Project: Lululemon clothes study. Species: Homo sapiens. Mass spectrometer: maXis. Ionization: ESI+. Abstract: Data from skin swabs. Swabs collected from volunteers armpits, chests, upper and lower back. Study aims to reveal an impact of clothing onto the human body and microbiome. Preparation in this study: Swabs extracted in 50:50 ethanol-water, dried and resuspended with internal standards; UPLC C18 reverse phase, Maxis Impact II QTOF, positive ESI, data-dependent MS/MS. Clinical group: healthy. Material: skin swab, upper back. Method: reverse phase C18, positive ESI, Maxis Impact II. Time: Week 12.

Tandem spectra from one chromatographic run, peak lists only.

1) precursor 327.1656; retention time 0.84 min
mz <- c(110.071, 112.080, 132.105, 156.070, 156.077, 176.106, 181.054, 243.001, 247.103, 249.161, 252.995, 310.132, 311.233, 327.166)
intensity <- c(768, 269, 246, 246, 192, 284, 238, 215, 261, 207, 215, 261, 238, 999)

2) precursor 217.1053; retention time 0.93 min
mz <- c(95.062, 117.096, 120.078, 139.076, 141.091, 158.080, 165.041, 181.086, 199.090, 200.132, 201.113, 201.141, 210.110, 217.104)
intensity <- c(230, 330, 161, 192, 184, 207, 177, 200, 192, 184, 177, 254, 330, 999)

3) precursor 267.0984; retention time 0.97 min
mz <- c(182.079, 187.089, 203.145, 207.919, 209.132, 223.128, 229.163, 249.064, 249.089, 267.096)
intensity <- c(205, 162, 231, 51, 171, 102, 145, 171, 401, 999)

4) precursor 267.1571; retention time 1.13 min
mz <- c(83.063, 93.051, 135.079, 149.012, 173.149, 178.133, 191.107, 209.090, 217.040, 221.149, 228.136, 249.146, 265.121, 267.154)
intensity <- c(156, 128, 151, 173, 145, 179, 190, 84, 128, 112, 112, 95, 190, 999)

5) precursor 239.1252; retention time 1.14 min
mz <- c(99.078, 129.104, 163.079, 175.062, 179.103, 195.106, 199.149, 203.114, 221.007, 223.129)
intensity <- c(291, 254, 999, 218, 245, 173, 245, 73, 245, 300)

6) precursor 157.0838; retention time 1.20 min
mz <- c(88.090, 157.084)
intensity <- c(55, 999)

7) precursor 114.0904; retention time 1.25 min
mz <- c(97.066, 114.091)
intensity <- c(169, 999)

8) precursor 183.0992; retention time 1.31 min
mz <- c(107.083, 114.934, 118.941, 125.933, 141.961, 159.967, 160.978, 165.054, 165.090, 166.981, 167.102, 167.143, 177.981, 183.099)
intensity <- c(109, 49, 35, 23, 64, 193, 53, 31, 107, 62, 68, 55, 74, 999)

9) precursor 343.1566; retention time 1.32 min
mz <- c(105.037, 163.074, 163.095, 165.082, 169.124, 170.122, 177.097, 183.029, 183.102, 184.103, 195.067, 221.107, 223.132, 326.024)
intensity <- c(374, 652, 122, 252, 165, 226, 200, 226, 999, 174, 261, 209, 226, 278)

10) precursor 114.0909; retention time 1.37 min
mz <- c(96.080, 114.092)
intensity <- c(62, 999)

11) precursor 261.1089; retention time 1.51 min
mz <- c(132.103, 135.121, 150.040, 173.080, 175.112, 201.115, 209.156, 224.165, 224.215, 225.146, 235.088, 235.767, 245.135, 261.112)
intensity <- c(165, 205, 173, 228, 189, 181, 165, 134, 87, 181, 157, 142, 157, 999)

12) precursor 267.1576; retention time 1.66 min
mz <- c(125.060, 157.098, 169.054, 177.006, 183.031, 205.974, 209.098, 219.060, 220.099, 231.199, 244.927, 249.149, 251.023, 267.154)
intensity <- c(178, 178, 116, 187, 250, 170, 178, 259, 214, 205, 107, 232, 196, 999)

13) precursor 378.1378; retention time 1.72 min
mz <- c(123.042, 140.033, 151.045, 155.070, 156.074, 188.979, 199.058, 200.061, 211.130, 237.053, 253.164, 299.103, 303.084, 359.057)
intensity <- c(231, 278, 231, 278, 259, 305, 999, 351, 296, 314, 296, 231, 342, 259)

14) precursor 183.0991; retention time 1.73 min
mz <- c(123.042, 123.082, 128.107, 133.977, 141.979, 153.931, 154.087, 159.967, 165.092, 167.097, 177.978, 183.098)
intensity <- c(213, 222, 305, 278, 250, 250, 296, 342, 166, 213, 314, 999)

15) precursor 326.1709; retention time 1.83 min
mz <- c(112.088, 120.082, 152.086, 156.063, 165.100, 175.075, 195.139, 221.042, 265.042, 281.145, 282.163, 291.128, 311.099, 326.170)
intensity <- c(151, 208, 146, 156, 385, 130, 130, 135, 151, 161, 125, 130, 166, 999)

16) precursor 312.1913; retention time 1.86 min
mz <- c(101.058, 126.026, 149.058, 156.083, 181.072, 208.097, 209.112, 223.170, 242.105, 253.138, 266.191, 294.163, 310.166, 312.191)
intensity <- c(266, 241, 666, 358, 216, 200, 258, 191, 333, 166, 216, 233, 200, 999)

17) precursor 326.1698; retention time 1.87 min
mz <- c(95.060, 110.073, 117.096, 123.056, 129.054, 156.080, 162.094, 167.151, 207.139, 264.168, 265.104, 297.157, 311.195, 326.170)
intensity <- c(86, 92, 98, 78, 81, 119, 81, 78, 83, 164, 78, 95, 83, 999)

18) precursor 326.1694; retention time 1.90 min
mz <- c(138.103, 147.115, 156.082, 166.110, 167.099, 197.142, 207.147, 211.174, 250.134, 293.222, 307.210, 309.034, 309.199, 326.170)
intensity <- c(245, 228, 307, 263, 219, 219, 237, 245, 219, 228, 228, 289, 219, 999)

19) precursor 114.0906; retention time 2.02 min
mz <- c(97.074, 114.091)
intensity <- c(225, 999)

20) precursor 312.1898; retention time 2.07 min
mz <- c(103.048, 131.059, 167.066, 173.007, 221.143, 221.190, 239.004, 248.173, 259.146, 268.197, 293.151, 293.222, 295.193, 312.191)
intensity <- c(298, 216, 186, 179, 209, 186, 186, 201, 186, 224, 246, 216, 179, 999)

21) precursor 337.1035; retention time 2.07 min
mz <- c(113.075, 115.085, 117.094, 123.042, 136.076, 175.014, 175.135, 259.014, 272.164, 310.068, 312.031, 319.126, 321.241, 337.100)
intensity <- c(149, 155, 144, 204, 144, 110, 166, 138, 149, 127, 127, 121, 166, 999)

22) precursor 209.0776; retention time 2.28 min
mz <- c(99.044, 105.033, 115.072, 135.121, 149.065, 153.068, 153.085, 162.076, 165.095, 166.061, 175.097, 178.062, 194.056, 209.077)
intensity <- c(163, 296, 167, 158, 143, 139, 167, 158, 172, 335, 139, 225, 177, 999)

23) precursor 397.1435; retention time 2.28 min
mz <- c(109.104, 165.092, 167.072, 193.078, 209.079, 230.119, 275.175, 316.175, 318.142, 345.136, 352.187, 353.191, 363.141, 395.215)
intensity <- c(261, 280, 308, 280, 756, 345, 252, 336, 261, 261, 999, 252, 261, 280)

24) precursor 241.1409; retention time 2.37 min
mz <- c(84.047, 86.096, 111.079, 132.102, 181.011, 181.081, 197.122, 207.142, 212.124, 223.128, 225.126, 225.148, 239.041, 241.141)
intensity <- c(230, 196, 324, 277, 216, 209, 189, 196, 203, 243, 223, 189, 169, 999)

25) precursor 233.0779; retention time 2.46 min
mz <- c(98.979, 99.048, 169.082, 180.112, 207.127, 208.143, 215.137, 218.135, 233.077)
intensity <- c(220, 169, 144, 271, 212, 144, 372, 178, 999)

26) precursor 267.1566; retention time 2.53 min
mz <- c(98.977, 99.044, 107.085, 112.076, 126.085, 127.075, 135.079, 140.043, 231.127, 233.120, 249.116, 250.093, 251.033, 267.156)
intensity <- c(209, 194, 178, 217, 217, 279, 225, 186, 263, 217, 294, 201, 217, 999)

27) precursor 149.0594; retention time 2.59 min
mz <- c(105.034, 107.030, 107.049, 149.062)
intensity <- c(185, 235, 445, 999)

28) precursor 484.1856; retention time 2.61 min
mz <- c(139.050, 154.123, 166.068, 254.090, 265.083, 281.137, 283.156, 297.115, 298.119, 391.164, 395.219, 464.174, 469.673, 484.188)
intensity <- c(281, 310, 291, 446, 320, 611, 562, 281, 301, 330, 359, 291, 281, 999)

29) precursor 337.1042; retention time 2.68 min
mz <- c(117.079, 120.082, 130.124, 151.108, 159.079, 192.108, 220.081, 229.169, 255.018, 285.035, 289.053, 295.135, 335.178, 337.103)
intensity <- c(191, 150, 144, 191, 180, 168, 161, 174, 150, 191, 155, 144, 185, 999)

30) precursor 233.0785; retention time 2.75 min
mz <- c(95.085, 101.050, 125.098, 155.073, 173.086, 175.130, 197.114, 199.101, 214.133, 216.108, 217.071, 217.105, 217.135, 233.078)
intensity <- c(186, 216, 209, 239, 171, 186, 179, 224, 253, 186, 239, 745, 194, 999)

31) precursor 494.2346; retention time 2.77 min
mz <- c(151.039, 181.049, 212.075, 218.071, 237.095, 253.080, 253.123, 277.123, 279.139, 295.135, 297.148, 313.143, 315.162, 337.100)
intensity <- c(404, 694, 320, 412, 420, 412, 427, 541, 854, 511, 785, 999, 488, 313)

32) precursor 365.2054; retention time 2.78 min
mz <- c(121.040, 125.098, 127.089, 191.060, 197.083, 227.127, 276.198, 291.153, 329.095, 329.192, 330.201, 345.209, 363.187, 365.205)
intensity <- c(144, 182, 166, 208, 203, 155, 155, 150, 208, 256, 208, 150, 150, 999)

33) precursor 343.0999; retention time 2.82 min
mz <- c(91.054, 114.064, 114.092, 125.058, 163.074, 181.052, 182.057, 213.158, 237.130, 267.159, 273.187, 274.106, 311.183, 323.186)
intensity <- c(175, 211, 199, 235, 463, 999, 175, 175, 211, 223, 205, 253, 187, 403)

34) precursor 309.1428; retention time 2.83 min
mz <- c(95.060, 139.050, 151.113, 173.130, 179.108, 181.047, 201.130, 211.058, 241.090, 265.130, 291.183, 293.137, 307.151, 309.145)
intensity <- c(112, 233, 120, 136, 120, 108, 120, 112, 120, 116, 144, 112, 201, 999)

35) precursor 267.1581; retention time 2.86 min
mz <- c(93.068, 99.044, 136.109, 158.085, 160.062, 163.113, 187.077, 203.140, 221.161, 249.112, 249.149, 250.114, 251.108, 267.156)
intensity <- c(135, 174, 143, 152, 135, 143, 209, 143, 143, 999, 274, 178, 174, 639)

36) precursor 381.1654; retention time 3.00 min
mz <- c(109.065, 111.117, 123.044, 123.075, 166.048, 167.079, 223.099, 223.129, 291.010, 291.149, 363.158, 364.136, 379.188, 381.161)
intensity <- c(229, 264, 257, 222, 243, 319, 229, 236, 243, 270, 430, 243, 361, 999)

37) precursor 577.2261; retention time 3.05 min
mz <- c(216.082, 228.187, 247.131, 267.053, 267.175, 291.105, 295.163, 303.086, 305.144, 365.142, 371.170, 407.106, 445.184, 577.224)
intensity <- c(171, 177, 177, 183, 205, 183, 183, 205, 200, 194, 211, 228, 263, 999)

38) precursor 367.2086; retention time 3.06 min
mz <- c(139.048, 176.104, 181.046, 215.131, 218.130, 230.150, 236.139, 309.164, 322.006, 349.151, 351.209, 365.196, 367.206, 367.212)
intensity <- c(120, 131, 128, 135, 192, 131, 999, 124, 124, 124, 161, 165, 402, 278)

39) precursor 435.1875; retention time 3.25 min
mz <- c(122.067, 123.080, 133.066, 139.052, 143.030, 158.100, 165.077, 167.071, 181.050, 185.104, 243.150, 417.179, 433.206, 435.191)
intensity <- c(133, 118, 115, 126, 144, 133, 141, 137, 122, 118, 130, 181, 137, 999)

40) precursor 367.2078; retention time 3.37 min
mz <- c(91.056, 101.058, 125.096, 140.043, 181.054, 235.153, 251.124, 252.129, 293.130, 309.165, 349.193, 365.125, 365.194, 367.209)
intensity <- c(115, 137, 130, 134, 115, 119, 735, 163, 152, 160, 212, 175, 293, 999)

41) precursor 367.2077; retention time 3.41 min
mz <- c(114.060, 115.085, 155.115, 183.107, 208.089, 211.099, 251.126, 252.127, 286.954, 293.144, 347.184, 365.127, 365.190, 367.208)
intensity <- c(164, 151, 129, 204, 124, 195, 395, 209, 195, 138, 160, 382, 369, 999)

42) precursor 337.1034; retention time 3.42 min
mz <- c(102.060, 113.060, 125.096, 130.072, 162.089, 191.107, 204.137, 247.057, 254.087, 261.128, 304.090, 335.129, 335.182, 337.102)
intensity <- c(176, 206, 218, 164, 145, 188, 188, 170, 182, 224, 212, 170, 854, 999)

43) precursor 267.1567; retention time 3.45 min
mz <- c(111.112, 136.072, 178.100, 181.070, 193.106, 205.086, 209.130, 223.197, 234.082, 249.145, 249.193, 265.137, 267.154)
intensity <- c(209, 182, 304, 217, 304, 269, 339, 165, 313, 261, 252, 261, 999)

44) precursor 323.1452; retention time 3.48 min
mz <- c(97.102, 123.075, 169.106, 171.111, 179.071, 197.117, 241.195, 289.178, 305.112, 307.074, 307.188, 307.231, 310.135, 323.146)
intensity <- c(333, 237, 281, 296, 192, 229, 222, 215, 237, 215, 377, 200, 229, 999)

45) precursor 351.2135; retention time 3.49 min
mz <- c(99.042, 101.062, 109.063, 136.056, 168.077, 174.120, 184.073, 209.153, 223.170, 235.095, 272.102, 333.161, 349.160, 351.215)
intensity <- c(185, 197, 210, 160, 191, 166, 197, 179, 166, 284, 185, 160, 154, 999)

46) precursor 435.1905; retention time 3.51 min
mz <- c(93.049, 107.053, 107.098, 120.080, 121.038, 133.066, 165.059, 175.120, 189.108, 234.082, 236.110, 246.138, 417.177, 435.189)
intensity <- c(166, 282, 179, 158, 239, 213, 145, 158, 154, 149, 141, 171, 397, 999)

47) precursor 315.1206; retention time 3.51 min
mz <- c(99.042, 127.075, 149.059, 159.094, 187.114, 189.103, 217.151, 227.103, 269.173, 272.119, 281.152, 291.061, 292.071, 297.133)
intensity <- c(194, 231, 999, 225, 212, 187, 244, 219, 244, 225, 194, 212, 200, 200)

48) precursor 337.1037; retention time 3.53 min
mz <- c(115.079, 148.083, 169.049, 190.084, 191.071, 237.022, 243.132, 273.164, 279.154, 294.902, 295.108, 320.200, 335.187, 337.106)
intensity <- c(195, 221, 256, 203, 265, 159, 195, 248, 230, 212, 203, 203, 221, 999)

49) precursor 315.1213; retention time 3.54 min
mz <- c(107.065, 149.061, 150.069, 153.021, 187.084, 187.118, 189.067, 203.035, 241.090, 268.171, 281.162, 281.211, 283.095, 313.161)
intensity <- c(223, 999, 254, 200, 207, 246, 192, 192, 207, 284, 284, 261, 200, 192)

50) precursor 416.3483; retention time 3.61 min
mz <- c(107.083, 115.036, 131.045, 141.092, 159.086, 167.068, 203.070, 209.159, 249.108, 260.112, 307.178, 349.191, 398.186, 401.158)
intensity <- c(440, 466, 999, 426, 426, 586, 706, 426, 426, 493, 573, 693, 413, 560)

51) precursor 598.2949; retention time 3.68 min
mz <- c(133.048, 166.071, 184.074, 188.134, 193.089, 205.063, 221.113, 275.073, 305.143, 352.173, 373.128, 408.223, 446.143, 598.293)
intensity <- c(101, 105, 999, 125, 189, 101, 101, 98, 122, 105, 101, 101, 142, 483)

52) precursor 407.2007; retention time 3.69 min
mz <- c(99.082, 106.068, 151.039, 163.072, 179.028, 203.089, 244.108, 245.145, 256.180, 297.225, 307.073, 347.158, 389.248, 407.204)
intensity <- c(244, 260, 276, 260, 284, 268, 374, 244, 244, 260, 252, 284, 252, 999)

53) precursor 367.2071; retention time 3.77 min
mz <- c(123.040, 153.053, 173.081, 179.071, 179.100, 193.081, 209.150, 285.172, 293.219, 307.143, 365.115, 365.190, 365.232, 367.208)
intensity <- c(305, 198, 191, 205, 220, 227, 234, 213, 191, 213, 205, 319, 340, 999)

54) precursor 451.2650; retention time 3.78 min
mz <- c(83.088, 107.085, 169.090, 170.112, 191.129, 225.078, 233.090, 245.136, 279.161, 350.194, 401.168, 449.207, 449.248, 451.259)
intensity <- c(354, 309, 300, 272, 327, 245, 254, 463, 254, 300, 254, 381, 527, 999)

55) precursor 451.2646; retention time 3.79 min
mz <- c(213.112, 217.136, 245.123, 261.131, 265.102, 279.154, 381.220, 401.189, 413.208, 431.231, 449.208, 449.220, 449.251, 451.267)
intensity <- c(176, 176, 176, 182, 270, 170, 194, 217, 194, 188, 194, 188, 235, 999)

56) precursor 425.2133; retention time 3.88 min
mz <- c(115.105, 139.116, 144.109, 177.057, 187.095, 203.132, 217.146, 225.108, 245.139, 263.092, 329.110, 423.213, 423.242, 425.216)
intensity <- c(235, 265, 235, 295, 227, 227, 280, 272, 235, 288, 235, 469, 522, 999)

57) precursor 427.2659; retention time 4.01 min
mz <- c(107.048, 109.046, 123.119, 156.083, 183.215, 203.140, 209.136, 280.150, 357.181, 393.179, 425.174, 425.242, 425.291, 427.265)
intensity <- c(195, 162, 234, 167, 162, 179, 184, 162, 167, 179, 167, 223, 173, 999)

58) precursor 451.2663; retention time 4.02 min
mz <- c(178.057, 220.042, 225.153, 245.146, 246.134, 262.152, 335.183, 336.183, 377.204, 393.215, 433.266, 449.258, 449.295, 451.264)
intensity <- c(171, 196, 161, 221, 181, 191, 256, 201, 191, 191, 281, 281, 201, 999)

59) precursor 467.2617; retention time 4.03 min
mz <- c(167.063, 207.130, 245.138, 251.119, 251.241, 288.051, 301.128, 307.115, 311.230, 323.236, 417.258, 431.251, 465.248, 465.286)
intensity <- c(441, 455, 999, 940, 455, 470, 514, 617, 455, 573, 823, 529, 778, 485)

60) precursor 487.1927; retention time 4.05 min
mz <- c(131.041, 131.091, 143.073, 177.051, 227.069, 230.195, 241.108, 261.117, 292.200, 293.121, 322.188, 325.144, 326.148, 451.263)
intensity <- c(132, 128, 121, 135, 139, 121, 154, 194, 135, 139, 132, 999, 285, 128)

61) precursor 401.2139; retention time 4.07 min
mz <- c(97.063, 97.105, 107.087, 111.081, 151.042, 157.085, 189.111, 227.130, 239.087, 249.111, 293.225, 384.177, 385.217, 401.218)
intensity <- c(186, 186, 209, 226, 244, 285, 320, 325, 186, 186, 232, 221, 232, 999)

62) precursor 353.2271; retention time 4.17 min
mz <- c(109.031, 115.113, 143.104, 168.138, 201.144, 243.097, 245.076, 286.101, 290.198, 317.200, 333.201, 345.175, 351.208, 353.231)
intensity <- c(143, 165, 85, 134, 89, 138, 98, 143, 89, 112, 103, 103, 334, 999)

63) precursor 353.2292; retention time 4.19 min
mz <- c(115.077, 139.106, 156.076, 166.086, 179.105, 187.106, 227.123, 242.173, 245.142, 259.168, 317.263, 334.172, 337.196, 353.228)
intensity <- c(127, 132, 137, 122, 157, 132, 142, 122, 167, 142, 132, 127, 157, 999)

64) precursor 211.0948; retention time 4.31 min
mz <- c(99.044, 105.036, 121.097, 137.093, 149.058, 149.170, 150.062, 175.152, 181.089, 211.094)
intensity <- c(236, 154, 281, 263, 999, 100, 309, 291, 200, 463)

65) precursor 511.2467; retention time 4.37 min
mz <- c(93.070, 135.077, 143.104, 249.140, 263.234, 267.117, 275.199, 425.220, 476.218, 477.199, 507.484, 509.240, 509.284, 511.252)
intensity <- c(114, 125, 129, 121, 148, 216, 125, 129, 151, 125, 121, 204, 114, 999)

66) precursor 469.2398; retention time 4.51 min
mz <- c(125.085, 139.106, 189.111, 211.099, 261.176, 275.149, 282.180, 309.146, 314.160, 392.228, 449.291, 454.333, 458.195, 469.239)
intensity <- c(90, 98, 115, 136, 90, 109, 109, 90, 96, 93, 136, 101, 98, 999)

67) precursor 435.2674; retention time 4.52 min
mz <- c(133.096, 147.081, 176.080, 180.037, 187.128, 189.108, 227.130, 227.160, 300.165, 311.184, 399.236, 406.198, 419.257, 433.261)
intensity <- c(899, 699, 999, 849, 699, 699, 849, 750, 849, 750, 950, 975, 699, 999)

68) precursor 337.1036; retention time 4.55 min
mz <- c(95.089, 115.115, 221.025, 226.110, 227.166, 231.136, 286.108, 299.096, 317.185, 318.264, 322.202, 327.208, 335.217, 337.105)
intensity <- c(226, 164, 185, 253, 171, 185, 260, 171, 171, 212, 178, 233, 287, 999)

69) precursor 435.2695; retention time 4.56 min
mz <- c(139.038, 201.175, 203.061, 277.185, 295.070, 299.179, 317.168, 319.190, 389.288, 415.224, 417.244, 420.270, 433.253, 435.272)
intensity <- c(218, 218, 199, 327, 224, 205, 205, 186, 192, 192, 211, 199, 314, 999)

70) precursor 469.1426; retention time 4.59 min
mz <- c(97.064, 125.098, 147.144, 173.028, 213.143, 217.128, 227.135, 245.142, 253.113, 305.147, 381.235, 434.256, 467.255, 469.148)
intensity <- c(94, 104, 137, 97, 94, 247, 97, 157, 94, 104, 100, 100, 120, 999)

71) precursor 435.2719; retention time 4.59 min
mz <- c(141.096, 173.172, 187.136, 231.148, 239.164, 245.137, 319.172, 360.656, 361.265, 389.653, 399.247, 400.255, 419.229, 435.266)
intensity <- c(226, 251, 201, 226, 258, 792, 327, 232, 220, 276, 207, 245, 214, 999)

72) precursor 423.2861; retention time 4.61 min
mz <- c(109.067, 161.097, 184.181, 202.136, 240.233, 241.236, 242.244, 243.159, 289.137, 293.198, 405.151, 421.226, 421.293, 423.283)
intensity <- c(139, 129, 154, 129, 999, 288, 224, 139, 134, 174, 129, 273, 442, 720)

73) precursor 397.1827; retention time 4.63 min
mz <- c(109.104, 115.978, 119.083, 127.115, 149.095, 167.112, 183.115, 215.110, 267.102, 321.188, 351.673, 361.226, 379.247, 397.184)
intensity <- c(157, 161, 180, 170, 166, 161, 143, 152, 184, 152, 147, 157, 147, 999)

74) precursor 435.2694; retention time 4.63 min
mz <- c(110.105, 113.057, 195.106, 227.138, 229.144, 233.074, 241.040, 245.136, 271.147, 344.683, 399.236, 419.196, 433.253, 435.273)
intensity <- c(97, 97, 97, 140, 220, 120, 97, 107, 103, 107, 120, 100, 220, 999)

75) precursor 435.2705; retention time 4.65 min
mz <- c(124.038, 189.116, 197.108, 227.131, 229.145, 245.139, 276.145, 379.197, 381.274, 399.400, 400.252, 429.241, 433.267, 435.275)
intensity <- c(112, 135, 122, 152, 191, 125, 119, 105, 122, 105, 119, 115, 178, 999)

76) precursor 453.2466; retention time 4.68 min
mz <- c(121.033, 175.077, 205.120, 227.131, 235.093, 281.140, 293.177, 336.140, 356.165, 367.208, 450.292, 451.212, 451.264, 453.245)
intensity <- c(282, 248, 299, 384, 230, 256, 230, 265, 230, 376, 239, 265, 572, 999)

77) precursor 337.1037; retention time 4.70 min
mz <- c(109.106, 125.063, 179.111, 203.129, 224.124, 234.109, 245.067, 271.062, 319.235, 319.281, 321.241, 335.187, 335.227, 337.106)
intensity <- c(155, 209, 189, 182, 297, 182, 169, 169, 155, 182, 209, 155, 310, 999)

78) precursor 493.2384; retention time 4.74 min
mz <- c(126.067, 165.092, 253.063, 285.135, 293.171, 320.015, 320.246, 337.105, 376.197, 475.278, 483.210, 491.254, 491.297, 493.240)
intensity <- c(78, 81, 117, 83, 107, 107, 85, 100, 122, 85, 85, 178, 107, 999)

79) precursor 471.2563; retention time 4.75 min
mz <- c(93.070, 109.100, 127.075, 140.113, 169.085, 189.126, 193.161, 201.147, 227.128, 245.139, 283.158, 357.132, 392.868, 453.249)
intensity <- c(500, 518, 351, 305, 287, 342, 324, 305, 999, 379, 426, 333, 333, 472)

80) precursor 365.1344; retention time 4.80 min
mz <- c(87.094, 116.113, 119.080, 123.026, 149.097, 159.081, 161.102, 185.123, 231.054, 307.133, 343.092, 355.132, 363.211, 365.139)
intensity <- c(319, 233, 258, 293, 233, 267, 233, 215, 233, 215, 319, 276, 258, 999)

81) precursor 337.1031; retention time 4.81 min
mz <- c(169.123, 173.146, 176.069, 209.127, 221.074, 221.095, 221.163, 275.159, 279.097, 284.106, 293.218, 335.177, 335.224, 337.103)
intensity <- c(207, 198, 243, 216, 225, 198, 261, 234, 189, 225, 567, 297, 702, 999)

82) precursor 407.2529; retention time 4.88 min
mz <- c(121.016, 121.037, 149.063, 151.071, 219.086, 292.210, 302.186, 339.218, 351.131, 352.929, 389.241, 399.251, 405.233, 407.252)
intensity <- c(223, 400, 284, 254, 277, 207, 246, 223, 215, 238, 446, 292, 230, 999)

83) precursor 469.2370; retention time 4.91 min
mz <- c(83.050, 121.059, 209.084, 209.124, 211.098, 227.130, 237.151, 251.117, 261.047, 265.163, 311.043, 372.155, 403.001, 467.260)
intensity <- c(749, 772, 727, 749, 840, 794, 681, 999, 681, 681, 704, 727, 863, 885)

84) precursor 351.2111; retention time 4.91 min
mz <- c(127.111, 136.083, 164.065, 166.099, 170.130, 177.054, 204.100, 236.137, 256.087, 301.104, 324.106, 346.101, 349.015, 351.212)
intensity <- c(238, 284, 440, 293, 247, 330, 302, 284, 385, 257, 293, 257, 247, 999)

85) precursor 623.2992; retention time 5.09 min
mz <- c(205.063, 231.130, 293.140, 389.169, 407.202, 435.198, 437.214, 465.241, 481.302, 495.305, 568.300, 620.383, 621.394, 623.301)
intensity <- c(177, 146, 248, 243, 146, 199, 181, 146, 150, 181, 146, 172, 159, 999)

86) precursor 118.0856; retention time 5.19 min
mz <- c(118.031, 118.086, 118.137)
intensity <- c(270, 999, 216)

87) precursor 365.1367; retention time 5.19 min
mz <- c(105.073, 115.077, 131.079, 177.131, 210.084, 213.131, 235.164, 247.207, 342.689, 344.657, 347.216, 348.256, 351.269, 365.133)
intensity <- c(262, 220, 229, 186, 288, 254, 237, 195, 330, 237, 195, 195, 195, 999)

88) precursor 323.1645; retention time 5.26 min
mz <- c(107.083, 151.076, 175.075, 176.084, 177.083, 213.088, 219.081, 232.127, 259.169, 287.204, 295.173, 321.197, 321.252, 323.165)
intensity <- c(320, 248, 224, 216, 272, 216, 240, 216, 248, 224, 248, 296, 224, 999)

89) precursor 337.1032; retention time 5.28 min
mz <- c(93.070, 147.115, 151.098, 175.112, 181.043, 203.180, 209.044, 252.990, 284.114, 299.186, 321.238, 335.217, 335.287, 337.104)
intensity <- c(199, 145, 150, 118, 129, 134, 188, 124, 156, 129, 140, 236, 118, 999)

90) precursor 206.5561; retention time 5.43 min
mz <- c(81.035, 105.034, 106.039, 160.973, 178.994, 195.045, 197.012, 204.055)
intensity <- c(177, 999, 170, 156, 347, 238, 163, 184)

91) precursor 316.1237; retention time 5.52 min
mz <- c(91.054, 105.033, 107.071, 109.104, 117.061, 147.113, 149.060, 150.069, 150.118, 161.135, 186.108, 251.197, 278.293, 299.163)
intensity <- c(201, 336, 194, 216, 268, 224, 999, 224, 268, 224, 276, 171, 261, 246)
